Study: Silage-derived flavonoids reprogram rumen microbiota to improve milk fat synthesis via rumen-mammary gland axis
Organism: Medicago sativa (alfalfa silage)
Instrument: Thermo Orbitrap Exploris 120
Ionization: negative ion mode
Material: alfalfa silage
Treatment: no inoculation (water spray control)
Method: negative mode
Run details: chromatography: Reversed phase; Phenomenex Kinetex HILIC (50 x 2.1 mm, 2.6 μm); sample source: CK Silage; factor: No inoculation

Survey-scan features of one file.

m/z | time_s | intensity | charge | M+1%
449.073 | 209 | 1.0e6 | - | -
507.243 | 209 | 6.4e6 | - | -
485.237 | 209 | 5.8e6 | 2 | 60
1104.062 | 209 | 3.8e6 | 2 | 151
447.222 | 209 | 3.7e6 | 1 | 21
569.264 | 209 | 3.3e6 | 2 | 45
483.199 | 209 | 3.2e6 | - | -
253.143 | 209 | 2.3e6 | - | -
1096.537 | 209 | 1.7e6 | 2 | 125
629.781 | 209 | 1.4e6 | - | -
596.293 | 209 | 1.1e6 | - | -
515.192 | 209 | 1.1e6 | - | -
654.315 | 209 | 9.8e5 | - | -
283.024 | 210 | 7.2e6 | - | -
207.065 | 210 | 4.2e6 | - | -
544.249 | 210 | 3.0e6 | 2 | 61
331.174 | 210 | 2.5e6 | - | -
943.837 | 210 | 1.4e6 | - | -
321.016 | 210 | 1.3e6 | - | -
698.305 | 210 | 1.2e6 | - | -
1038.529 | 210 | 1.0e6 | - | -
510.217 | 210 | 1.0e6 | - | -
1089.504 | 210 | 5.7e6 | 1 | 50
631.106 | 210 | 3.6e6 | 1 | 37
437.049 | 210 | 2.8e6 | - | -
857.216 | 210 | 2.2e6 | - | -
950.358 | 210 | 2.2e6 | 2 | 105
259.118 | 210 | 2.1e6 | - | -
1127.226 | 210 | 1.3e6 | 1 | 59
570.266 | 210 | 1.3e6 | - | -
363.237 | 210 | 1.3e6 | - | -
471.151 | 210 | 9.7e5 | - | -
287.185 | 211 | 4.1e6 | - | -
673.283 | 211 | 3.1e6 | 1 | 50
420.206 | 211 | 2.5e6 | 2 | 63
301.070 | 211 | 2.3e6 | - | -
377.172 | 211 | 2.0e6 | - | -
974.501 | 211 | 1.9e6 | - | -
493.254 | 211 | 1.9e6 | 2 | 57
474.251 | 211 | 1.6e6 | - | -
943.175 | 211 | 1.5e6 | 1 | 66
971.480 | 211 | 1.5e6 | 1 | 79
288.126 | 211 | 1.4e6 | - | -
82.267 | 211 | 1.4e6 | - | -
1023.494 | 211 | 1.2e6 | - | -
643.265 | 211 | 1.1e6 | - | -
508.240 | 211 | 8.1e6 | 2 | 56
889.288 | 211 | 4.2e6 | 1 | 50
197.117 | 211 | 3.1e6 | - | -
401.181 | 211 | 2.8e6 | - | -
1030.525 | 211 | 2.6e6 | 2 | 86
989.209 | 211 | 2.0e6 | 1 | 48
1114.523 | 211 | 1.9e6 | 2 | 158
403.064 | 211 | 1.6e6 | - | -
205.050 | 211 | 1.6e6 | - | -
416.226 | 211 | 1.5e6 | - | -
271.023 | 211 | 1.3e6 | - | -
515.749 | 211 | 1.1e6 | - | -
331.211 | 211 | 1.0e6 | - | -
73.350 | 211 | 4.8e6 | - | -
347.087 | 211 | 4.7e6 | - | -
414.247 | 211 | 4.2e6 | - | -
876.953 | 211 | 3.6e6 | 2 | 70
77.236 | 211 | 3.5e6 | - | -
619.154 | 211 | 2.9e6 | - | -
949.487 | 211 | 2.8e6 | 2 | 102
419.061 | 211 | 2.6e6 | - | -
373.185 | 211 | 2.5e6 | - | -
562.239 | 211 | 2.0e6 | 2 | 74
942.460 | 211 | 2.0e6 | 2 | 115
441.117 | 211 | 1.9e6 | - | -
336.147 | 211 | 1.6e6 | - | -
728.280 | 211 | 1.2e6 | - | -
421.078 | 211 | 1.1e6 | - | -
77.347 | 211 | 1.1e6 | - | -
877.318 | 211 | 1.0e6 | - | -
451.162 | 212 | 6.3e6 | 1 | 24
1125.485 | 212 | 4.4e6 | 1 | 69
519.242 | 212 | 3.6e6 | 1 | 27
257.138 | 212 | 3.0e6 | - | -
347.176 | 212 | 2.1e6 | 2 | 59
566.128 | 212 | 1.9e6 | - | -
749.169 | 212 | 1.8e6 | - | -
1041.489 | 212 | 1.7e6 | 2 | 141
489.048 | 212 | 1.5e6 | - | -
675.297 | 212 | 1.5e6 | 1 | 42
523.245 | 212 | 1.5e6 | - | -
605.139 | 212 | 1.5e6 | - | -
796.284 | 212 | 1.4e6 | 2 | 78
415.191 | 212 | 1.3e6 | - | -
159.102 | 212 | 1.3e6 | - | -
643.107 | 212 | 1.2e6 | - | -
580.279 | 212 | 1.2e6 | - | -
533.221 | 212 | 1.2e6 | - | -
355.138 | 212 | 1.2e6 | - | -
369.154 | 212 | 1.1e6 | - | -
250.071 | 212 | 1.1e6 | - | -
884.455 | 212 | 1.0e6 | - | -
957.506 | 212 | 7.5e6 | 1 | 60
365.041 | 212 | 6.5e6 | 1 | 24
361.222 | 212 | 4.8e6 | 1 | 25
795.916 | 212 | 4.1e6 | 1 | 36
727.277 | 212 | 2.9e6 | 2 | 83
447.001 | 212 | 2.7e6 | 1 | 28
957.998 | 212 | 2.1e6 | - | -
319.164 | 212 | 1.9e6 | - | -
515.248 | 212 | 1.7e6 | - | -
655.275 | 212 | 1.6e6 | - | -
519.207 | 212 | 1.6e6 | - | -
638.302 | 212 | 1.2e6 | - | -
257.102 | 212 | 1.2e6 | - | -
588.134 | 212 | 1.1e6 | - | -
580.143 | 212 | 1.1e6 | - | -
88.988 | 212 | 4.5e6 | - | -
304.121 | 212 | 3.9e6 | - | -
374.162 | 212 | 1.7e6 | - | -
428.989 | 212 | 1.6e6 | - | -
191.019 | 212 | 1.5e6 | - | -
139.112 | 212 | 1.5e6 | - | -
517.227 | 212 | 1.5e6 | - | -
243.159 | 212 | 1.2e6 | - | -
449.146 | 213 | 2.3e6 | - | -
671.268 | 213 | 1.7e6 | - | -
727.149 | 213 | 1.6e6 | - | -
573.252 | 213 | 1.0e6 | - | -
348.110 | 213 | 9.5e5 | - | -
675.133 | 213 | 6.3e6 | 1 | 36
456.258 | 213 | 5.7e6 | 1 | 29
825.201 | 213 | 3.3e6 | 1 | 49
344.242 | 213 | 3.2e6 | - | -
601.132 | 213 | 2.9e6 | - | -
461.050 | 213 | 2.6e6 | - | -
230.139 | 213 | 2.6e6 | - | -
385.222 | 213 | 2.2e6 | - | -
272.185 | 213 | 2.0e6 | - | -
349.175 | 213 | 1.9e6 | - | -
599.214 | 213 | 1.6e6 | - | -
430.225 | 213 | 1.6e6 | - | -
507.091 | 213 | 1.5e6 | - | -
293.102 | 213 | 1.5e6 | - | -
637.116 | 213 | 1.2e6 | - | -
531.105 | 213 | 1.0e6 | - | -
697.209 | 213 | 9.9e5 | - | -
435.186 | 213 | 9.7e5 | - | -
1011.216 | 213 | 5.7e6 | 1 | 52
343.044 | 213 | 5.6e6 | 1 | 20
767.144 | 213 | 4.9e6 | 1 | 46
165.055 | 213 | 4.8e6 | - | -
421.316 | 213 | 4.5e6 | 1 | 24
428.263 | 213 | 4.1e6 | 1 | 25
315.180 | 213 | 2.6e6 | - | -
257.175 | 213 | 1.8e6 | - | -
625.276 | 213 | 1.6e6 | 2 | 54
657.290 | 213 | 1.3e6 | - | -
694.281 | 213 | 1.1e6 | 2 | 88
711.110 | 213 | 1.1e6 | - | -
432.295 | 213 | 1.1e6 | - | -
447.193 | 213 | 1.1e6 | - | -
340.185 | 213 | 1.0e6 | - | -
491.212 | 213 | 9.5e5 | - | -
492.245 | 214 | 6.7e6 | 2 | 55
495.128 | 214 | 2.4e6 | - | -
377.068 | 214 | 2.3e6 | 2 | 44
193.086 | 214 | 2.2e6 | - | -
313.071 | 214 | 1.6e6 | - | -
683.283 | 214 | 1.3e6 | 2 | 78
463.066 | 214 | 1.1e6 | - | -
408.250 | 214 | 1.1e6 | - | -
296.095 | 214 | 1.1e6 | - | -
373.055 | 214 | 8.3e6 | 1 | 22
315.216 | 214 | 7.2e6 | 1 | 22
395.255 | 214 | 5.5e6 | - | -
187.133 | 214 | 5.4e6 | - | -
471.239 | 214 | 3.5e6 | 2 | 62
397.271 | 214 | 2.6e6 | - | -
181.050 | 214 | 2.0e6 | - | -
340.067 | 214 | 1.9e6 | - | -
363.193 | 214 | 1.7e6 | - | -
422.274 | 214 | 1.6e6 | - | -
315.144 | 214 | 1.2e6 | - | -
317.113 | 214 | 9.5e5 | - | -
419.300 | 214 | 7.0e6 | 1 | 25
255.123 | 214 | 6.2e6 | - | -
645.122 | 214 | 4.1e6 | 1 | 38
692.123 | 214 | 2.2e6 | - | -
355.175 | 214 | 1.7e6 | - | -
579.252 | 214 | 1.7e6 | 2 | 67
449.274 | 214 | 1.1e6 | - | -
981.205 | 215 | 7.2e6 | 1 | 52
531.206 | 215 | 5.4e6 | 1 | 29
755.144 | 215 | 5.0e6 | 1 | 41
723.175 | 215 | 2.5e6 | 1 | 36
571.123 | 215 | 2.0e6 | - | -
1059.498 | 215 | 1.7e6 | 2 | 66
941.472 | 215 | 1.3e6 | - | -
333.609 | 215 | 1.2e6 | - | -
795.190 | 215 | 1.2e6 | - | -
265.143 | 215 | 1.0e6 | - | -
223.133 | 215 | 7.6e6 | 1 | 13
517.191 | 215 | 7.1e6 | 1 | 23
486.245 | 215 | 6.5e6 | 2 | 51
627.279 | 215 | 4.2e6 | 1 | 47
623.196 | 215 | 3.8e6 | 1 | 36
417.284 | 215 | 3.7e6 | 1 | 19
811.446 | 215 | 3.3e6 | 1 | 46
283.060 | 215 | 2.5e6 | - | -
361.083 | 215 | 2.0e6 | 2 | 46
364.995 | 215 | 1.5e6 | - | -
567.186 | 215 | 1.4e6 | - | -
641.256 | 215 | 1.4e6 | - | -
755.212 | 215 | 1.3e6 | - | -
697.267 | 215 | 1.2e6 | - | -
503.284 | 215 | 1.1e6 | - | -
425.198 | 215 | 1.1e6 | - | -
420.258 | 215 | 1.1e6 | - | -
300.027 | 215 | 9.6e5 | - | -
289.164 | 215 | 9.6e5 | - | -
943.487 | 215 | 7.1e6 | 1 | 48
831.471 | 215 | 6.8e6 | 1 | 38
662.113 | 215 | 4.0e6 | 1 | 38
1015.508 | 215 | 3.9e6 | 1 | 61
601.263 | 215 | 2.5e6 | - | -
645.253 | 215 | 2.0e6 | 1 | 43
70.567 | 215 | 1.7e6 | - | -
669.232 | 215 | 1.7e6 | - | -
281.138 | 215 | 1.6e6 | - | -
74.765 | 215 | 1.3e6 | - | -
445.242 | 215 | 1.3e6 | - | -
381.057 | 215 | 1.3e6 | - | -
378.226 | 215 | 1.2e6 | - | -
396.258 | 215 | 1.2e6 | - | -
575.130 | 215 | 1.2e6 | - | -
416.990 | 215 | 1.1e6 | - | -
517.314 | 215 | 1.1e6 | - | -
223.096 | 215 | 1.0e6 | - | -
1111.507 | 215 | 1.0e6 | - | -
489.269 | 215 | 9.9e5 | - | -
431.111 | 215 | 9.7e5 | - | -
135.044 | 215 | 9.5e5 | - | -
331.117 | 216 | 7.0e6 | 1 | 17
398.253 | 216 | 4.0e6 | - | -
361.055 | 216 | 3.9e6 | - | -
393.240 | 216 | 3.8e6 | - | -
829.308 | 216 | 3.7e6 | 2 | 111
284.149 | 216 | 3.3e6 | - | -
356.169 | 216 | 3.1e6 | - | -
373.258 | 216 | 2.7e6 | - | -
493.113 | 216 | 2.6e6 | - | -
456.294 | 216 | 2.0e6 | - | -
398.979 | 216 | 1.8e6 | - | -
589.144 | 216 | 1.7e6 | - | -
839.441 | 216 | 1.5e6 | - | -
357.262 | 216 | 1.5e6 | - | -
536.117 | 216 | 1.3e6 | - | -
621.099 | 216 | 1.2e6 | - | -
251.128 | 216 | 1.1e6 | - | -
389.049 | 216 | 1.0e6 | - | -
715.128 | 216 | 1.0e6 | - | -
825.424 | 216 | 9.8e5 | - | -
300.180 | 216 | 7.4e6 | 1 | 19
1081.496 | 216 | 4.1e6 | 1 | 61
313.128 | 216 | 2.9e6 | - | -
625.263 | 216 | 2.2e6 | 1 | 44
359.242 | 216 | 2.0e6 | - | -
375.274 | 216 | 1.8e6 | - | -
419.216 | 216 | 1.8e6 | - | -
756.780 | 216 | 1.7e6 | - | -
441.259 | 216 | 1.7e6 | - | -
597.236 | 216 | 1.6e6 | - | -
397.253 | 216 | 1.6e6 | - | -
417.248 | 216 | 1.5e6 | - | -
603.276 | 216 | 1.4e6 | - | -
325.063 | 216 | 1.3e6 | - | -
395.237 | 216 | 1.2e6 | - | -
179.107 | 216 | 1.1e6 | - | -
270.170 | 216 | 1.1e6 | - | -
1103.487 | 216 | 1.0e6 | - | -
581.251 | 216 | 7.6e6 | 2 | 62
606.248 | 216 | 5.9e6 | 2 | 77
478.229 | 216 | 5.6e6 | 2 | 53
328.175 | 216 | 5.1e6 | - | -
398.712 | 216 | 3.8e6 | 2 | 30
651.089 | 216 | 3.1e6 | 1 | 30
555.161 | 216 | 2.6e6 | - | -
340.211 | 216 | 2.4e6 | - | -
793.297 | 216 | 2.0e6 | - | -
951.195 | 216 | 1.7e6 | 1 | 68
297.039 | 216 | 1.6e6 | - | -
241.143 | 216 | 1.3e6 | - | -
342.190 | 216 | 1.2e6 | - | -
448.236 | 216 | 1.2e6 | - | -
343.105 | 216 | 1.1e6 | - | -
412.209 | 216 | 1.1e6 | - | -
434.221 | 217 | 5.9e6 | 2 | 49
632.284 | 217 | 4.3e6 | 2 | 58
519.185 | 217 | 4.2e6 | 1 | 27
643.270 | 217 | 4.2e6 | 2 | 53
572.264 | 217 | 4.1e6 | 1 | 30
213.112 | 217 | 4.1e6 | - | -
973.499 | 217 | 3.9e6 | - | -
551.239 | 217 | 2.5e6 | 2 | 50
378.045 | 217 | 1.8e6 | - | -
314.195 | 217 | 1.7e6 | - | -
376.178 | 217 | 1.5e6 | - | -
741.274 | 217 | 1.4e6 | - | -
259.154 | 217 | 1.4e6 | - | -
677.351 | 217 | 1.3e6 | - | -
358.175 | 217 | 1.3e6 | - | -
492.226 | 217 | 1.2e6 | - | -
602.268 | 217 | 1.0e6 | - | -
605.084 | 217 | 7.7e6 | - | -
617.279 | 217 | 3.9e6 | 2 | 67
631.106 | 217 | 2.7e6 | 1 | 53
778.292 | 217 | 1.7e6 | 2 | 87
171.102 | 217 | 1.5e6 | - | -
396.195 | 217 | 1.5e6 | - | -
579.207 | 217 | 1.5e6 | - | -
402.164 | 217 | 1.1e6 | - | -
231.159 | 218 | 7.6e6 | 1 | 17
621.078 | 218 | 5.5e6 | 1 | 35
651.133 | 218 | 5.0e6 | 1 | 31
515.229 | 218 | 4.8e6 | 2 | 49
273.133 | 218 | 4.7e6 | - | -
869.450 | 218 | 4.6e6 | 1 | 51
399.273 | 218 | 4.2e6 | - | -
664.271 | 218 | 4.1e6 | 2 | 65
239.128 | 218 | 3.5e6 | - | -
342.154 | 218 | 3.4e6 | - | -
469.075 | 218 | 3.2e6 | - | -
443.227 | 218 | 2.8e6 | - | -
286.201 | 218 | 2.5e6 | - | -
576.237 | 218 | 2.5e6 | 2 | 48
338.172 | 218 | 2.3e6 | - | -
672.269 | 218 | 2.0e6 | 2 | 54
987.477 | 218 | 1.8e6 | 1 | 54
335.152 | 218 | 1.8e6 | - | -
485.218 | 218 | 1.6e6 | 2 | 83
335.133 | 218 | 1.5e6 | - | -
173.117 | 218 | 1.3e6 | - | -
913.440 | 218 | 1.3e6 | - | -
463.102 | 218 | 1.3e6 | - | -
473.204 | 218 | 1.1e6 | - | -
628.261 | 218 | 5.9e6 | 2 | 84
211.024 | 218 | 5.4e6 | - | -
1051.486 | 218 | 4.8e6 | 1 | 62
401.086 | 218 | 4.7e6 | 1 | 29
405.200 | 218 | 4.0e6 | 2 | 42
117.034 | 218 | 3.3e6 | - | -
1067.480 | 218 | 2.9e6 | 1 | 57
799.297 | 218 | 2.7e6 | 2 | 88
756.278 | 218 | 2.6e6 | - | -
234.112 | 218 | 2.3e6 | - | -
600.243 | 218 | 2.1e6 | - | -
299.090 | 218 | 1.8e6 | - | -
807.796 | 218 | 1.8e6 | - | -
596.256 | 218 | 1.8e6 | - | -
921.184 | 218 | 1.8e6 | - | -
540.226 | 218 | 1.7e6 | - | -
584.234 | 218 | 1.4e6 | - | -
620.245 | 218 | 1.2e6 | - | -
477.081 | 218 | 1.1e6 | - | -
415.065 | 218 | 7.5e6 | 1 | 23
785.154 | 218 | 6.8e6 | 1 | 45
575.072 | 218 | 6.0e6 | 1 | 35
209.117 | 218 | 5.8e6 | - | -
332.038 | 218 | 5.0e6 | 1 | 23
636.258 | 218 | 5.0e6 | 2 | 75
675.252 | 218 | 3.8e6 | 2 | 87
334.165 | 218 | 2.9e6 | - | -
662.125 | 218 | 2.9e6 | 2 | 88
371.242 | 218 | 2.3e6 | - | -
906.309 | 218 | 2.2e6 | 2 | 97
896.396 | 218 | 2.0e6 | - | -
368.969 | 218 | 1.9e6 | - | -
617.090 | 218 | 1.9e6 | - | -
550.170 | 218 | 1.6e6 | - | -
385.149 | 218 | 1.4e6 | - | -
490.279 | 218 | 1.2e6 | - | -
391.068 | 219 | 7.5e6 | 1 | 32
779.281 | 219 | 6.2e6 | 2 | 107
670.122 | 219 | 3.8e6 | 2 | 61
683.249 | 219 | 3.8e6 | 2 | 82
343.080 | 219 | 3.7e6 | - | -
725.133 | 219 | 3.4e6 | 1 | 46
427.126 | 219 | 2.5e6 | - | -
971.439 | 219 | 1.9e6 | - | -
71.261 | 219 | 1.8e6 | - | -
436.150 | 219 | 1.6e6 | - | -
719.261 | 219 | 1.4e6 | - | -
443.728 | 219 | 1.4e6 | - | -
682.261 | 219 | 1.4e6 | 2 | 82
448.069 | 219 | 1.3e6 | - | -
548.225 | 219 | 1.2e6 | - | -
741.132 | 219 | 1.1e6 | - | -
631.274 | 219 | 9.9e5 | - | -
273.039 | 219 | 3.1e6 | - | -
296.128 | 219 | 2.2e6 | - | -
678.118 | 219 | 1.5e6 | - | -
770.276 | 219 | 1.4e6 | - | -
669.180 | 219 | 1.4e6 | - | -
